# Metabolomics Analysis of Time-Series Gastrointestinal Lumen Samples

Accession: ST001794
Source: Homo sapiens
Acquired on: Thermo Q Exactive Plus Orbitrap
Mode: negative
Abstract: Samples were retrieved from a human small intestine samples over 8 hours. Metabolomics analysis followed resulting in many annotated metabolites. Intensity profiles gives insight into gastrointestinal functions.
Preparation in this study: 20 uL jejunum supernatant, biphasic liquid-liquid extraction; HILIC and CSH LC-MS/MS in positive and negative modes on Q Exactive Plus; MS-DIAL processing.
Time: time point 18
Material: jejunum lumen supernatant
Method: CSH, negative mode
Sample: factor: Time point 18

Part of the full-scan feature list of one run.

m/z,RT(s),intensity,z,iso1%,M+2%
481.2973,40,1.8e5,-,-,-
207.1375,40,1.3e5,-,-,-
183.1374,40,1.2e5,-,-,-
146.0230,40,8.0e4,-,-,-
211.2259,41,1.6e5,-,-,-
323.1672,41,1.5e5,-,-,-
271.2266,41,2.0e5,-,-,-
212.0514,41,2.0e5,-,-,-
212.0476,41,1.9e5,-,-,-
213.1332,41,1.4e5,-,-,-
194.9044,41,1.2e5,-,-,-
474.8516,41,9.5e4,-,-,-
336.8970,41,7.8e4,-,-,-
212.0580,43,6.4e5,-,-,-
563.1095,43,1.2e5,-,-,-
293.8899,43,9.8e4,-,-,-
393.1698,43,5.0e5,-,-,-
369.1254,43,2.2e5,-,-,-
212.0478,43,1.4e5,-,-,-
395.1493,43,1.0e5,-,-,-
489.1235,43,9.5e4,-,-,-
238.9102,44,8.0e4,-,-,-
535.3073,44,5.2e5,1,36,-
212.0923,44,3.2e5,-,-,-
222.9507,44,8.5e4,-,-,-
293.2108,45,6.7e5,-,-,-
229.1797,45,3.7e5,-,-,-
185.1531,45,3.5e5,-,-,-
114.9345,45,2.8e5,-,-,-
183.0108,45,2.5e5,-,-,-
197.1534,45,2.4e5,-,-,-
311.2212,45,2.2e5,-,-,-
218.0050,45,1.7e5,-,-,-
279.2315,45,1.3e5,-,-,-
295.2264,45,7.2e5,-,-,-
486.8957,45,6.5e5,-,-,-
271.2266,45,6.4e5,-,-,-
317.2105,45,6.3e5,-,-,-
320.9001,45,5.4e5,-,-,-
407.1853,45,4.9e5,-,-,-
492.8864,45,4.3e5,-,-,-
282.9266,45,3.9e5,-,-,-
466.8449,45,3.8e5,-,-,-
464.8480,45,3.8e5,-,-,-
280.9297,45,3.6e5,-,-,-
434.8616,45,3.6e5,-,-,-
171.1374,45,2.1e5,-,-,-
116.9268,45,2.0e5,-,-,-
319.2264,45,1.9e5,-,-,-
462.8513,45,1.6e5,-,-,-
234.8706,45,1.3e5,-,-,-
476.8743,45,1.1e5,-,-,-
368.2452,46,2.0e5,-,-,-
143.9765,46,1.2e5,-,-,-
139.0383,46,2.5e5,-,-,-
137.0257,46,2.4e5,-,-,-
332.2692,46,1.1e5,-,-,-
213.0186,47,1.3e5,-,-,-
314.9263,48,3.1e5,-,-,-
254.9596,48,2.5e5,-,-,-
292.9445,48,2.1e5,-,-,-
212.0513,48,2.0e5,-,-,-
141.9808,48,1.5e5,-,-,-
242.9843,48,9.9e4,-,-,-
215.0808,48,9.5e4,-,-,-
336.9628,48,8.9e4,-,-,-
212.0956,49,2.1e5,-,-,-
212.0478,49,1.5e5,-,-,-
415.3049,49,1.0e5,-,-,-
381.0075,49,8.5e4,-,-,-
226.0894,49,8.0e4,-,-,-
236.8689,49,7.8e4,-,-,-
137.0258,49,2.6e5,-,-,-
135.0339,49,1.9e5,-,-,-
212.0205,49,5.5e5,-,-,-
494.8968,50,8.4e4,-,-,-
211.0658,50,7.7e4,-,-,-
211.2263,51,1.5e5,-,-,-
123.9702,51,8.2e4,-,-,-
203.9439,52,1.0e5,-,-,-
242.8716,52,8.4e4,-,-,-
327.1889,52,7.8e4,-,-,-
310.9007,53,2.6e5,-,-,-
116.9707,53,2.3e5,-,-,-
316.9222,53,1.0e5,-,-,-
382.9127,53,9.2e4,-,-,-
499.1475,54,1.4e5,-,-,-
412.8936,54,9.6e4,-,-,-
407.1855,54,9.3e4,-,-,-
383.1413,54,8.4e4,-,-,-
222.9508,54,7.6e4,-,-,-
414.8857,54,1.5e5,-,-,-
396.8746,54,7.6e4,-,-,-
142.9771,54,5.3e5,-,-,-
139.0053,54,2.3e5,-,-,-
260.9155,54,8.7e4,-,-,-
526.3128,55,2.2e5,-,-,-
374.8929,55,1.8e5,1,19,-
576.3286,55,1.8e5,-,-,-
272.9206,55,7.6e4,-,-,-
246.9798,56,1.4e5,-,-,-
174.9604,56,1.2e5,-,-,-
293.8897,57,8.2e4,-,-,-
156.9957,57,1.7e5,-,-,-
295.2265,57,1.5e5,-,-,-
212.0956,58,1.9e5,-,-,-
136.9350,58,8.1e4,-,-,-
336.8971,59,1.1e5,-,-,-
336.9085,59,1.1e5,-,-,-
434.9303,59,9.5e4,-,-,-
271.1692,59,9.3e4,-,-,-
558.8489,59,8.6e4,-,-,-
582.8928,59,2.0e5,-,-,-
580.8955,59,1.9e5,-,-,-
148.1114,59,1.3e5,-,-,-
370.8671,59,1.0e5,-,-,-
157.0853,59,1.0e5,-,-,-
232.9780,59,4.3e5,-,-,-
213.1350,59,1.2e5,-,-,-
522.8715,59,1.1e5,-,-,-
520.8744,60,1.4e5,-,-,-
578.8983,60,8.7e4,-,-,-
212.1266,60,7.0e5,-,-,-
135.0342,60,2.2e5,-,-,-
556.8524,60,1.1e5,-,-,-
201.9479,61,2.1e5,-,-,-
307.1933,61,1.4e5,-,-,-
297.2420,62,3.4e5,1,23,-
236.9150,62,2.1e5,-,-,-
220.0187,62,1.4e5,-,-,-
220.9549,62,1.3e5,-,-,-
538.3126,62,1.1e5,-,-,-
290.9029,62,1.1e5,-,-,-
458.3313,62,9.9e4,-,-,-
297.9961,62,8.9e4,-,-,-
159.9739,62,8.4e4,-,-,-
233.9226,62,2.4e5,1,13,-
337.2038,63,2.5e5,-,-,-
144.9728,63,2.1e5,-,-,-
200.9482,63,2.0e5,-,-,-
233.1534,63,1.7e5,-,-,-
298.1289,63,8.8e4,-,-,-
215.0808,63,8.4e4,-,-,-
202.9441,63,6.9e5,-,-,-
124.9666,63,2.9e5,-,-,-
456.3340,63,2.7e5,1,19,-
480.3784,63,2.1e5,-,-,-
114.9345,63,2.1e5,-,-,-
588.3282,63,1.9e5,-,-,-
238.8689,63,1.2e5,-,-,-
265.1465,63,1.0e5,-,-,-
164.0449,63,8.3e4,-,-,-
204.9400,63,1.5e5,-,-,-
332.2691,63,1.3e5,-,-,-
443.2993,63,1.0e5,-,-,-
242.9840,63,8.6e4,-,-,-
269.2475,64,8.7e4,-,-,-
137.0257,64,3.8e5,-,-,-
155.9452,64,3.6e5,-,-,-
299.2577,64,2.3e5,-,-,-
564.3286,64,2.2e5,1,23,-
660.3468,64,1.1e5,-,-,-
203.9440,64,1.1e5,-,-,-
297.1517,64,1.0e5,-,-,-
226.0894,64,1.0e5,-,-,-
238.9103,64,9.9e4,-,-,-
463.3264,64,8.4e4,-,-,-
333.2268,65,4.6e5,1,23,-
212.9261,65,2.7e5,-,-,-
240.8692,65,1.6e5,-,-,-
213.1322,65,1.2e5,-,-,-
142.0393,65,9.2e4,-,-,-
139.0053,66,2.9e5,-,-,-
299.0047,66,1.8e5,-,-,-
358.1497,66,1.5e5,-,-,-
474.8518,66,1.0e5,-,-,-
204.9689,66,8.5e4,-,-,-
540.3282,68,6.1e5,1,25,-
187.0958,68,8.2e4,-,-,-
445.2193,68,9.3e4,-,-,-
221.1532,68,9.0e4,-,-,-
197.0471,69,9.5e4,-,-,-
250.1436,69,9.0e4,-,-,-
135.0342,69,1.7e5,-,-,-
237.8698,69,1.2e5,-,-,-
269.2474,69,9.0e4,-,-,-
370.2422,69,9.9e4,-,-,-
564.3287,70,1.6e5,-,-,-
628.3595,70,1.0e5,-,-,-
352.9276,70,9.7e4,-,-,-
415.2239,70,9.0e4,-,-,-
173.9558,70,5.0e5,-,-,-
212.0479,70,1.6e5,-,-,-
381.2298,71,1.3e5,-,-,-
294.8863,71,8.2e4,-,-,-
213.1845,71,2.1e5,-,-,-
116.9707,72,2.1e5,-,-,-
391.2239,72,1.1e5,-,-,-
116.0237,72,9.4e4,-,-,-
118.9678,72,9.0e4,-,-,-
